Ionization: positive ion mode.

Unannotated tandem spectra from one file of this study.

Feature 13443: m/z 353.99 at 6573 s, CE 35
INTENSE, > 25 %:
283.05,335.24,353.93
MODERATE, 5–25 %:
147.09,152.91,171.00,189.11,279.22,283.80,290.38,293.97,310.92,312.11,313.09,317.37,325.89,329.90,336.13,337.03,342.11,347.98,350.80

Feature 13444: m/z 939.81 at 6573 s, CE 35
INTENSE, > 25 %:
710.73,719.65,794.62,871.43,873.66,876.74,919.83,921.70,922.61,925.39
MODERATE, 5–25 %:
521.82,730.53,758.40,779.38,788.04,825.78,831.04,865.76,888.54,924.02,926.51,927.51

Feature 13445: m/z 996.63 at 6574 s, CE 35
INTENSE, > 25 %:
628.27,736.13,753.36,771.48,832.87,882.74,909.24,927.09,936.22,980.12,981.61
MODERATE, 5–25 %:
491.51,647.78,667.48,746.57,769.63,807.33,820.30,823.59,828.32,850.81,910.57

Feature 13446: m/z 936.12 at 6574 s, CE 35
INTENSE, > 25 %:
731.97,758.66,780.13,861.62,917.92,920.24,920.89,922.70,924.05
MODERATE, 5–25 %:
714.64,721.61,769.46,824.06,859.25,865.10,874.94,915.77,916.69,918.74,919.39,923.44,925.58

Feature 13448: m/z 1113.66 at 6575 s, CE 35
INTENSE, > 25 %:
758.59,779.47,932.62,951.55,954.10,959.01,959.63,966.72,1045.79,1046.73,1048.69,1049.84
MODERATE, 5–25 %:
664.58,837.38,845.72,878.65,933.72,952.51,953.44,960.49,991.72,998.93

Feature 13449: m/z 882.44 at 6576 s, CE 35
INTENSE, > 25 %:
864.85
MODERATE, 5–25 %:
861.92
FAINT, ≤ 5 %:
866.06,866.77,869.12

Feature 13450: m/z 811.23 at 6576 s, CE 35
INTENSE, > 25 %:
791.20,792.18,793.36,794.20,795.19,796.14,797.14,797.80,798.63,799.63
MODERATE, 5–25 %:
560.90,589.46,590.65,732.02,738.34,740.35,741.65,744.58,749.15,750.35,766.38,767.13

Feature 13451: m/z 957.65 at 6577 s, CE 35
INTENSE, > 25 %:
736.09,937.03,937.72,939.68,940.89
MODERATE, 5–25 %:
454.05,509.36,708.09,742.22,771.27,780.85,821.38,825.52,837.21,838.79,844.40,864.80,888.07,890.28,912.93,916.05,945.63

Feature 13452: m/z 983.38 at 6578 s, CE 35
INTENSE, > 25 %:
601.78,645.23,647.63,733.20,743.10,784.53,786.56,833.16,856.73,865.65,869.67,896.79,965.66,966.82,969.63,971.73,974.58
MODERATE, 5–25 %:
375.09,760.28,787.56,938.61,939.29

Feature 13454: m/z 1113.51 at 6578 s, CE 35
INTENSE, > 25 %:
932.58,951.51,953.61,959.30,1050.46
MODERATE, 5–25 %:
664.47,758.62,779.51,836.78,837.44,845.56,878.63,933.74,952.47,954.58,960.22,967.36,991.76,1045.78,1046.64,1047.88,1048.72

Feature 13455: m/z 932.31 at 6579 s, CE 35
INTENSE, > 25 %:
785.26,796.19,849.04,851.92,861.26,888.62,914.55,915.76
MODERATE, 5–25 %:
601.60,741.41,758.57,781.13,792.52,850.95,860.16,870.54,871.70,887.23,913.67,917.40,920.05,921.79

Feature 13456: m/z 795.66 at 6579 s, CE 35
INTENSE, > 25 %:
370.84,379.71,532.25,622.67,645.78,706.27,710.66,714.86,726.25,750.49,751.55,775.82,778.30,779.34,780.77,782.66,786.04
MODERATE, 5–25 %:
598.27,673.56,675.98,702.58,719.56

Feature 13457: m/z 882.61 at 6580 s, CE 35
INTENSE, > 25 %:
864.94
FAINT, ≤ 5 %:
862.02,866.70,867.74

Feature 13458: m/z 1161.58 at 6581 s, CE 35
INTENSE, > 25 %:
670.40,688.55,911.47,972.00,1001.89,1020.09,1068.17,1085.04,1095.45,1098.72,1143.28,1143.92,1144.99,1147.95,1161.67
MODERATE, 5–25 %:
580.91,802.44,859.71,978.00,999.55,1034.61,1072.92

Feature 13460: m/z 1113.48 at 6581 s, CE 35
INTENSE, > 25 %:
837.02,878.65,932.71,951.87,954.26,959.49,960.33,1045.98,1048.39,1050.08
MODERATE, 5–25 %:
664.59,758.67,779.54,845.74,933.77,951.22,952.50,953.35,967.39,999.49,1091.00,1097.40

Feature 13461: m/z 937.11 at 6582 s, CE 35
INTENSE, > 25 %:
779.96,780.83,917.23,918.73,919.65,921.13,922.25,923.38,924.16
MODERATE, 5–25 %:
658.26,714.66,741.71,758.63,759.61,781.74,861.64,862.54,867.60,871.27,878.76,894.58,916.46

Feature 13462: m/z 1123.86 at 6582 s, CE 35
INTENSE, > 25 %:
959.24,1104.31,1105.57,1106.28,1107.87
MODERATE, 5–25 %:
932.65,951.17,952.23,971.38,984.50,1004.17,1009.13,1033.63,1045.72,1054.83,1056.82,1060.24,1103.01,1107.21,1108.99,1109.88,1111.05

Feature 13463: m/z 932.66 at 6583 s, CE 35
INTENSE, > 25 %:
741.74,758.51,861.48,888.66,914.61,915.61,916.72,917.65
MODERATE, 5–25 %:
590.63,698.52,712.86,714.57,743.77,753.91,763.34,772.59,845.47,854.88,867.77,870.63,921.32,932.72

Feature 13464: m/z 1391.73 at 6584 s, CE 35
INTENSE, > 25 %:
1201.59,1202.42
MODERATE, 5–25 %:
779.36,836.95,845.70,878.57,932.63,951.25,951.96,1045.71,1046.88,1120.63,1193.14,1203.05,1259.14,1266.41,1311.85,1315.50,1316.36,1317.12,1326.90,1375.40

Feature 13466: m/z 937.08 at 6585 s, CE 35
INTENSE, > 25 %:
780.07,780.88,916.78,917.82,918.75,919.48,920.68,921.49,922.79,923.57
MODERATE, 5–25 %:
714.61,758.56,866.24,868.09,871.26,873.60,894.37,924.55,925.47
FAINT, ≤ 5 %:
711.44,788.58,877.56

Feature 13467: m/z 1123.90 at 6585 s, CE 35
INTENSE, > 25 %:
951.37,1060.61,1105.38,1106.31,1107.44,1108.24,1109.23,1111.27
MODERATE, 5–25 %:
836.47,931.96,932.63,953.26,959.05,984.58,1045.58,1054.24,1056.45,1057.49,1059.60,1103.07,1103.90,1104.50

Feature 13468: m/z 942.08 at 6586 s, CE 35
INTENSE, > 25 %:
795.32,829.81,923.96,924.68,925.72,928.07,928.88,929.86
MODERATE, 5–25 %:
659.13,683.54,705.62,729.02,732.20,780.57,808.66,811.39,828.80,859.80,878.86,921.92,926.80,935.27

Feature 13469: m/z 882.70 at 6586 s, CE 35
INTENSE, > 25 %:
865.01
MODERATE, 5–25 %:
866.07
FAINT, ≤ 5 %:
862.28,867.82,868.99

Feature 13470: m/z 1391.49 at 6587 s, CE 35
INTENSE, > 25 %:
1201.54,1202.52
MODERATE, 5–25 %:
758.70,779.66,836.92,845.62,878.56,932.63,933.71,951.50,991.68,1045.69,1111.58,1120.73,1192.77,1215.58,1225.16,1259.58,1265.72,1311.75,1316.46,1326.25

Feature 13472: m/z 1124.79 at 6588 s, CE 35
INTENSE, > 25 %:
836.71,932.71,952.03,953.02,954.01,959.30,960.31,978.24,979.15,1034.79,1045.76,1046.57,1061.44,1103.52,1104.56,1106.29,1107.07,1107.90,1108.71,1109.97,1111.12,1111.81

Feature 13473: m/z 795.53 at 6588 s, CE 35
INTENSE, > 25 %:
750.57,775.23,777.54,778.92,780.04,780.87
MODERATE, 5–25 %:
376.65,379.83,496.30,514.50,589.65,648.98,657.79,705.38,706.28,714.20,729.63,733.01,734.83,752.52,781.66,782.38

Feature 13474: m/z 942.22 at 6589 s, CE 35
INTENSE, > 25 %:
922.02,924.01,925.57,926.33,927.17,928.50
MODERATE, 5–25 %:
581.13,588.89,646.45,694.87,714.65,758.67,760.75,768.08,800.16,828.48,863.50,878.40,897.59,900.00,924.70,929.41

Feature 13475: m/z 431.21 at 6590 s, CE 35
INTENSE, > 25 %:
208.97,318.97,321.00,343.17,359.62,360.83,413.07,431.01
MODERATE, 5–25 %:
210.91,310.14,342.49,356.99,358.34,366.75,370.92,373.18,386.70,389.92,407.34,412.29,414.12,422.54

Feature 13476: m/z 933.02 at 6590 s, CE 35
INTENSE, > 25 %:
914.59,915.57,916.75
MODERATE, 5–25 %:
472.35,521.23,698.56,699.87,735.70,741.51,758.53,793.91,812.56,818.64,846.56,852.71,854.68,861.57,870.43,888.93,889.84,919.39,920.86

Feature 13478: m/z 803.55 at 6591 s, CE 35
INTENSE, > 25 %:
711.08,785.12,786.26,787.57,788.49,789.43,790.31
MODERATE, 5–25 %:
482.25,496.28,560.80,561.53,589.54,714.51,715.35,738.04,740.22,741.04,758.76,782.95,783.98,791.29,791.95
